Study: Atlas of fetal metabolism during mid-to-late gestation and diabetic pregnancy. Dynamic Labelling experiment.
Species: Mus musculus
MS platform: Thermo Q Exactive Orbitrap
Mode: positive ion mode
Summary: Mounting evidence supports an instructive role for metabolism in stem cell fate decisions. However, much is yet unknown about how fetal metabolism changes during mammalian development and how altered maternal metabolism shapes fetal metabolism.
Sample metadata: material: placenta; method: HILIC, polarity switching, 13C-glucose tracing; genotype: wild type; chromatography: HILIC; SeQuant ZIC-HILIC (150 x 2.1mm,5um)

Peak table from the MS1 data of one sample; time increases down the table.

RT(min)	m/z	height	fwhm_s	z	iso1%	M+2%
2.68	112.125	6.7e3	25	-	-	-
2.68	388.195	4.7e3	13	-	-	-
2.73	112.109	3.3e4	97	-	-	-
2.73	167.092	1.2e4	26	-	-	-
2.73	252.108	1.2e4	29	-	-	-
2.73	131.162	8.4e3	103	-	-	-
2.73	112.099	6.7e3	32	-	-	-
2.79	121.040	2.2e4	35	-	-	-
2.79	96.079	6.2e3	22	-	-	-
2.79	370.233	5.6e3	55	-	-	-
2.84	170.092	2.6e4	35	-	-	-
2.84	250.093	1.8e4	23	-	-	-
2.89	188.092	1.8e4	65	-	-	-
2.89	332.330	1.2e4	23	-	-	-
2.89	233.092	7.2e3	39	-	-	-
2.89	208.133	6.6e3	49	-	-	-
2.89	217.064	6.1e3	26	-	-	-
2.89	303.903	5.4e3	16	-	-	-
2.89	290.159	5.1e3	23	-	-	-
2.95	147.076	2.7e4	26	-	-	-
2.95	271.074	1.3e4	42	-	-	-
2.95	303.144	1.2e4	23	-	-	-
2.95	144.927	1.0e4	42	-	-	-
3.00	150.055	1.0e5	20	-	-	-
3.00	142.086	8.2e4	39	1	9	-
3.00	146.027	7.7e4	52	-	-	-
3.00	204.032	6.5e4	39	1	10	-
3.00	244.154	4.4e4	61	1	12	-
3.00	253.118	2.2e4	39	-	-	-
3.00	114.128	2.2e4	49	-	-	-
3.00	396.915	1.8e4	106	-	-	-
3.00	221.095	1.6e4	32	-	-	-
3.00	244.932	1.4e4	93	-	-	-
3.00	258.073	1.2e4	58	-	-	-
3.00	238.107	1.1e4	49	-	-	-
3.00	100.022	1.1e4	58	-	-	-
3.00	158.027	9.9e3	52	-	-	-
3.00	122.060	8.4e3	42	-	-	-
3.00	88.040	7.1e3	52	-	-	-
3.00	174.149	5.8e3	16	-	-	-
3.00	187.144	5.5e3	23	-	-	-
3.00	663.451	5.4e3	74	-	-	-
3.00	201.087	5.0e3	16	-	-	-
3.06	189.123	1.0e5	33	1	10	-
3.06	304.299	5.6e4	23	1	20	-
3.06	113.035	5.5e4	32	-	-	-
3.06	266.138	4.5e4	58	1	16	-
3.06	154.061	2.9e4	29	-	-	-
3.06	206.117	2.7e4	36	-	-	-
3.06	261.120	1.8e4	103	-	-	-
3.06	312.129	1.8e4	36	-	-	-
3.06	280.128	1.5e4	36	-	-	-
3.06	273.045	1.2e4	20	-	-	-
3.06	319.164	1.1e4	45	-	-	-
3.06	203.110	1.1e4	68	-	-	-
3.06	290.195	9.9e3	42	-	-	-
3.06	377.144	9.1e3	32	-	-	-
3.06	302.110	8.9e3	26	-	-	-
3.06	286.103	7.8e3	13	-	-	-
3.06	99.044	7.5e3	90	-	-	-
3.06	167.081	6.9e3	16	-	-	-
3.06	152.070	6.6e3	58	-	-	-
3.06	282.142	6.5e3	32	-	-	-
3.06	270.133	6.5e3	29	-	-	-
3.06	228.232	6.4e3	90	-	-	-
3.06	196.080	6.1e3	45	-	-	-
3.06	251.063	5.9e3	16	-	-	-
3.06	81.034	4.9e3	13	-	-	-
3.11	212.086	3.6e4	42	-	-	-
3.11	206.081	2.9e4	19	-	-	-
3.11	204.086	2.5e4	46	-	-	-
3.11	113.109	2.0e4	29	-	-	-
3.11	212.081	1.7e4	39	-	-	-
3.11	239.102	1.7e4	26	-	-	-
3.11	180.088	1.6e4	36	-	-	-
3.11	170.081	1.4e4	90	-	-	-
3.11	126.055	9.4e3	84	-	-	-
3.11	248.128	8.7e3	36	-	-	-
3.11	160.060	7.3e3	33	-	-	-
3.11	275.167	6.5e3	61	-	-	-
3.11	219.097	5.6e3	16	-	-	-
3.17	169.061	2.7e4	52	-	-	-
3.17	269.160	2.5e4	29	-	-	-
3.17	211.105	1.5e4	49	-	-	-
3.17	310.164	1.1e4	49	-	-	-
3.17	251.106	9.4e3	29	-	-	-
3.17	284.294	7.9e3	23	-	-	-
3.17	117.055	7.7e3	23	-	-	-
3.17	275.074	7.7e3	23	-	-	-
3.17	297.144	7.2e3	33	-	-	-
3.22	253.093	2.4e4	29	-	-	-
3.22	241.115	1.9e4	32	-	-	-
3.22	283.103	1.7e4	36	-	-	-
3.22	113.071	1.4e4	32	-	-	-
3.22	300.927	1.0e4	97	-	-	-
3.22	132.011	9.2e3	42	-	-	-
3.22	201.123	8.6e3	74	-	-	-
3.22	190.144	8.0e3	42	-	-	-
3.22	138.091	7.9e3	39	-	-	-
3.22	236.112	7.1e3	32	-	-	-
